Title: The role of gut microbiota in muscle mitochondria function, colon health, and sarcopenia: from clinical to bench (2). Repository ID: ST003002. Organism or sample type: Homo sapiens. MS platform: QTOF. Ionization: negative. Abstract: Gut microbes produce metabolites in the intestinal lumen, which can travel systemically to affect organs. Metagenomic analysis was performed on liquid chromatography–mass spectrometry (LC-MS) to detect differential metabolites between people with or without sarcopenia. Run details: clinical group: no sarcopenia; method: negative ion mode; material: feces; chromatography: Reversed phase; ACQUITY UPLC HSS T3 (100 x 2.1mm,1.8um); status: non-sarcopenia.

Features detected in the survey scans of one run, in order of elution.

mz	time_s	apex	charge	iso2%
537.322	500	3.2e2	-	-
534.266	501	7.9e2	1	-
597.176	501	4.8e2	-	-
171.139	501	8.1e2	-	-
494.294	501	8.1e2	-	-
498.325	501	5.6e2	-	-
378.249	501	4.8e2	-	-
895.660	502	9.9e2	1	41
315.253	502	8.7e2	-	-
534.303	502	6.6e2	1	-
599.174	502	3.9e2	-	-
556.285	502	3.0e2	-	-
577.256	502	3.0e2	-	-
475.314	502	5.7e2	-	-
983.989	502	3.5e2	-	-
518.338	503	6.6e2	-	-
576.253	503	4.5e2	-	-
495.300	503	3.9e2	-	-
770.860	503	3.0e2	-	-
221.842	505	4.1e2	-	-
243.790	505	4.9e2	-	-
119.947	505	4.0e2	-	-
60.988	505	3.2e2	-	-
257.819	506	6.3e2	-	-
219.845	507	7.4e2	-	-
279.767	507	2.8e2	-	-
216.880	507	1.0e3	-	-
241.793	507	7.0e2	-	-
218.876	508	6.7e2	-	-
195.933	508	4.9e2	-	-
183.175	508	3.5e2	-	-
244.199	508	5.8e2	-	-
143.991	508	3.7e2	-	-
507.243	509	7.1e2	-	-
159.939	509	4.0e2	-	-
185.118	510	3.0e2	-	-
449.326	510	5.3e2	-	-
143.868	511	3.4e2	-	-
176.837	511	3.4e2	-	-
241.180	511	8.6e2	-	-
114.949	511	3.8e2	-	-
101.925	512	2.9e2	-	-
277.769	512	2.9e2	-	-
465.304	512	2.6e2	-	-
255.821	513	5.7e2	-	-
192.958	513	5.3e2	-	-
172.884	513	5.0e2	-	-
197.768	513	3.1e2	-	-
204.970	513	2.8e2	-	-
770.862	513	3.3e2	-	-
199.902	515	6.9e2	-	-
460.282	516	5.1e2	-	-
284.931	516	4.1e2	-	-
119.947	517	3.7e2	-	-
221.843	517	2.9e2	-	-
983.989	517	2.9e2	-	-
201.905	518	4.0e2	-	-
170.887	519	6.1e2	-	-
82.954	520	4.3e2	-	-
510.235	520	5.9e2	-	-
114.949	520	3.7e2	-	-
534.280	521	4.8e2	-	-
550.244	521	3.9e2	-	-
515.271	521	2.7e2	-	-
927.541	521	5.5e2	-	-
500.913	522	3.0e2	-	-
197.190	524	4.2e2	-	-
195.932	524	3.8e2	-	-
198.906	524	3.0e2	-	-
770.862	524	2.7e2	-	-
247.892	525	4.2e2	-	-
270.974	525	3.3e2	-	-
480.308	526	8.4e2	-	-
612.259	526	9.3e2	1	-
201.025	526	6.1e2	-	-
271.227	527	5.2e2	-	-
248.908	527	3.0e2	-	-
347.258	527	4.9e2	-	-
198.907	529	3.6e2	-	-
221.843	529	2.6e2	-	-
537.323	530	6.5e2	-	-
770.860	530	3.4e2	-	-
211.946	531	7.5e2	-	-
210.949	532	7.3e2	-	-
225.926	533	1.0e3	-	-
119.947	534	3.9e2	-	-
195.932	535	4.0e2	-	-
82.954	535	3.7e2	-	-
143.991	536	3.5e2	-	-
465.302	536	2.6e2	-	-
234.819	537	2.9e2	-	-
500.913	537	2.9e2	-	-
185.154	538	9.6e2	-	-
578.217	538	5.3e2	-	-
563.270	539	3.9e2	-	-
101.002	540	4.9e2	-	-
243.195	541	4.8e2	-	-
160.935	541	4.6e2	-	-
612.893	541	2.5e2	-	-
195.933	541	3.3e2	-	-
82.954	541	3.2e2	-	-
521.259	542	7.5e2	-	-
101.925	542	4.3e2	-	-
269.211	543	3.0e2	-	-
345.243	544	6.6e2	-	-
255.196	544	5.0e2	-	-
143.991	544	4.0e2	-	-
243.790	544	3.1e2	-	-
211.000	545	3.2e2	-	-
479.295	545	3.2e2	-	-
219.845	546	2.8e2	-	-
467.296	546	3.0e2	-	-
211.170	548	3.3e2	-	-
612.894	549	2.6e2	-	-
194.989	550	3.0e2	-	-
243.790	551	2.8e2	-	-
465.303	552	3.3e2	-	-
210.949	552	4.6e2	-	-
612.894	553	3.1e2	-	-
405.169	554	4.8e2	-	-
204.970	554	3.9e2	-	-
460.267	556	8.3e2	-	-
435.310	556	5.8e2	-	-
482.251	556	5.3e2	-	-
457.292	557	7.5e2	-	-
60.988	557	4.7e2	-	-
471.277	557	3.7e2	-	-
433.248	557	3.7e2	-	-
216.880	560	4.2e2	-	-
626.275	561	6.6e2	-	-
494.323	561	3.2e2	-	-
612.893	561	2.8e2	-	-
197.906	561	7.0e2	-	-
544.315	562	5.3e2	-	-
269.211	562	3.9e2	-	-
160.935	562	3.6e2	-	-
199.902	562	4.4e2	-	-
218.876	563	3.6e2	-	-
101.925	564	4.5e2	-	-
373.273	565	3.9e2	-	-
983.991	566	3.0e2	-	-
500.912	566	3.2e2	-	-
351.253	567	5.1e2	-	-
119.947	568	4.5e2	-	-
255.196	568	3.0e2	-	-
199.850	569	3.2e2	-	-
97.931	569	6.8e2	-	-
211.946	569	3.6e2	-	-
465.302	569	3.4e2	-	-
612.893	570	2.6e2	-	-
164.837	572	3.3e2	-	-
983.991	573	3.2e2	-	-
249.963	573	2.7e2	-	-
256.845	574	3.3e2	-	-
482.250	575	3.3e2	-	-
199.851	575	3.4e2	-	-
216.880	576	2.7e2	-	-
465.303	576	3.1e2	-	-
227.201	578	5.2e2	-	-
174.967	578	3.0e2	-	-
119.947	579	4.0e2	-	-
253.793	579	3.8e2	-	-
271.227	579	8.3e2	-	-
295.227	580	7.1e2	-	-
236.816	580	3.3e2	-	-
255.791	580	2.8e2	-	-
201.906	581	7.2e2	-	-
612.893	581	2.9e2	-	-
321.242	582	6.2e2	-	-
537.322	582	4.1e2	-	-
269.210	582	2.9e2	-	-
299.258	583	9.0e2	-	-
101.925	583	4.1e2	-	-
160.936	583	3.3e2	-	-
249.963	584	2.9e2	-	-
773.567	585	9.1e2	1	-
473.219	585	5.7e2	-	-
463.181	585	5.1e2	-	-
212.910	585	5.0e2	-	-
138.890	585	3.7e2	-	-
560.191	585	7.6e2	-	-
433.247	585	6.3e2	-	-
515.206	585	5.6e2	-	-
457.291	586	4.7e2	-	-
103.977	587	7.1e2	-	-
174.966	587	3.1e2	-	-
219.977	587	3.0e2	-	-
141.016	588	5.9e2	-	-
213.186	589	4.4e2	-	-
480.307	589	4.0e2	-	-
225.925	589	2.5e2	-	-
435.232	590	5.3e2	-	-
357.216	591	7.6e2	-	-
621.504	591	6.5e2	-	-
439.175	591	4.9e2	-	-
197.962	591	4.9e2	-	-
59.015	593	4.9e2	-	-
465.301	593	3.5e2	-	-
409.250	595	5.9e2	-	-
255.791	596	5.5e2	-	-
265.147	596	2.7e2	-	-
160.937	597	2.4e2	-	-
217.854	600	2.5e2	-	-
227.201	600	6.7e2	-	-
768.861	600	4.2e2	-	-
101.002	603	4.2e2	-	-
612.893	604	2.9e2	-	-
265.147	605	8.8e2	-	-
335.217	605	3.6e2	-	-
379.245	606	5.8e2	-	-
382.219	606	5.6e2	-	-
433.217	606	3.5e2	-	-
101.925	608	3.4e2	-	-
271.226	610	5.2e2	-	-
311.168	610	2.7e2	-	-
251.201	612	7.3e2	-	-
351.230	612	5.3e2	-	-
59.015	612	4.4e2	-	-
256.845	613	4.6e2	-	-
786.838	613	2.4e2	-	-
375.274	613	6.5e2	-	-
241.216	614	3.1e2	-	-
507.312	617	6.7e2	-	-
248.905	617	4.2e2	-	-
209.949	617	3.4e2	-	-
235.820	619	2.9e2	-	-
255.791	620	5.3e2	-	-
96.959	620	3.7e2	-	-
650.865	623	5.4e2	-	-
217.854	626	3.6e2	-	-
253.793	629	7.3e2	-	-
162.839	629	3.1e2	-	-
199.850	633	5.1e2	-	-
101.925	633	3.8e2	-	-
373.273	633	3.0e2	-	-
284.267	635	5.6e2	-	-
235.820	637	4.0e2	-	-
114.989	637	3.0e2	-	-
325.183	639	2.3e2	-	-
156.944	641	3.1e2	-	-
599.366	642	9.6e2	1	-
654.305	642	3.2e2	-	-
325.183	644	2.9e2	-	-
138.890	644	2.3e2	-	-
327.232	645	5.2e2	-	-
174.967	645	3.6e2	-	-
159.919	649	3.0e2	-	-
786.838	649	2.9e2	-	-
212.910	651	3.4e2	-	-
101.925	651	3.3e2	-	-
311.168	652	8.3e2	-	-
365.245	652	3.2e2	-	-
253.793	653	4.8e2	-	-
155.865	654	4.0e2	-	-
465.303	654	3.3e2	-	-
255.790	654	3.7e2	-	-
174.966	657	4.2e2	-	-
514.891	658	1.0e3	-	-
236.816	660	6.3e2	-	-
199.850	661	4.3e2	-	-
204.970	662	5.5e2	-	-
84.938	662	3.4e2	-	-
138.890	663	4.1e2	-	-
365.245	663	9.1e2	-	-
162.913	663	8.1e2	-	-
258.864	663	5.7e2	-	-
160.938	663	4.5e2	-	-
481.297	663	4.5e2	-	-
379.155	663	3.3e2	-	-
101.925	663	3.1e2	-	-
113.926	664	4.7e2	-	-
159.919	664	4.1e2	-	-
364.938	666	6.9e2	-	-
241.217	666	4.4e2	-	-
983.989	667	4.0e2	-	-
235.820	668	3.4e2	-	-
500.912	670	4.9e2	-	-
299.905	670	2.4e2	-	-
161.881	671	3.1e2	-	-
79.958	672	3.0e2	-	-
529.866	673	5.5e2	-	-
253.794	674	5.3e2	-	-
1036.991	675	6.8e2	-	-
155.865	675	2.9e2	-	-
786.838	675	2.7e2	-	-
153.868	675	3.4e2	-	-
469.912	676	2.9e2	-	-
110.984	676	9.6e2	-	-
146.966	677	3.7e2	-	-
339.198	677	2.9e2	-	-
325.183	678	9.0e2	-	-
465.302	678	6.6e2	-	-
255.791	678	3.0e2	-	-
114.989	678	2.8e2	-	-
268.953	679	9.2e2	-	-
284.931	679	6.2e2	-	-
786.839	681	2.8e2	-	-
197.807	682	4.2e2	-	-
195.811	682	3.4e2	-	-
339.199	683	4.0e2	-	-
153.868	685	3.9e2	-	-
114.989	685	2.9e2	-	-
155.865	686	2.9e2	-	-
786.839	687	3.5e2	-	-
628.871	687	2.6e2	-	-
499.916	688	5.7e2	-	-
235.820	688	3.4e2	-	-
226.977	689	8.5e2	-	-
174.967	689	3.4e2	-	-
60.988	690	5.0e2	-	-
199.850	691	3.1e2	-	-
138.890	692	3.4e2	-	-
97.931	692	3.7e2	-	-
211.000	692	3.6e2	-	-
114.990	692	3.5e2	-	-
256.236	692	2.9e2	-	-
79.958	693	2.8e2	-	-
156.944	693	7.1e2	-	-
160.939	694	4.6e2	-	-
770.861	696	4.3e2	-	-
190.944	696	2.8e2	-	-
103.977	696	3.7e2	-	-
311.168	696	2.5e2	-	-
197.962	697	2.6e2	-	-
520.908	698	9.2e2	-	-
363.941	700	8.9e2	-	-
153.868	700	2.7e2	-	-
628.870	702	2.4e2	-	-
381.172	703	7.8e2	-	-
160.938	703	3.9e2	-	-
612.893	704	4.0e2	-	-
114.989	705	4.0e2	-	-
197.962	705	3.0e2	-	-
983.989	706	3.2e2	-	-
138.890	710	3.0e2	-	-
393.275	711	4.3e2	-	-
248.902	713	4.9e2	-	-
174.967	713	4.2e2	-	-
955.968	715	3.0e2	-	-
634.888	716	5.6e2	-	-
786.839	717	3.2e2	-	-
249.963	721	4.8e2	-	-
103.977	724	1.0e3	-	-
119.947	724	8.9e2	-	-
485.281	724	7.9e2	-	-
156.944	724	7.8e2	-	-
97.932	724	7.7e2	-	-
84.938	724	4.0e2	-	-
198.931	725	5.4e2	-	-
210.999	725	3.3e2	-	-
138.019	725	6.1e2	-	-
79.958	725	6.0e2	-	-
255.232	725	6.0e2	-	-
509.287	726	6.6e2	-	-
181.072	726	5.9e2	-	-
433.253	726	3.7e2	-	-
467.276	726	6.3e2	-	-
493.292	726	6.0e2	-	-
276.991	726	5.2e2	-	-
365.031	727	7.2e2	-	-
346.011	728	7.5e2	-	-
538.995	728	5.1e2	-	-
151.061	728	3.7e2	-	-
599.004	729	8.9e2	-	-
361.988	729	7.1e2	-	-
756.992	729	5.9e2	-	-
618.975	729	3.2e2	-	-
674.991	729	1.0e3	-	-
774.967	729	3.7e2	-	-
832.977	729	3.6e2	-	-
696.974	729	3.5e2	-	-
412.985	729	3.4e2	-	-
848.956	730	9.2e2	-	-
156.982	730	8.4e2	-	-
790.943	730	8.3e2	-	-
694.961	730	6.6e2	-	-
129.024	730	5.6e2	-	-
175.962	730	8.6e2	-	-
174.992	730	8.1e2	-	-
554.945	730	6.5e2	-	-
568.925	730	6.1e2	-	-
131.973	730	6.1e2	-	-
710.936	730	5.9e2	-	-
396.957	730	5.3e2	-	-
866.929	730	4.6e2	-	-
428.962	730	4.1e2	-	-
728.909	730	4.0e2	-	-
792.941	730	3.8e2	-	-
377.966	731	8.3e2	-	-
368.922	731	8.2e2	-	-
414.929	731	7.7e2	-	-
370.920	731	7.2e2	-	-
334.975	731	6.5e2	-	-
413.912	731	6.0e2	-	-
570.921	731	5.0e2	-	-
415.907	731	4.9e2	-	-
634.952	731	4.2e2	-	-
476.962	731	4.2e2	-	-
650.866	731	3.0e2	-	-
390.884	731	2.9e2	-	-
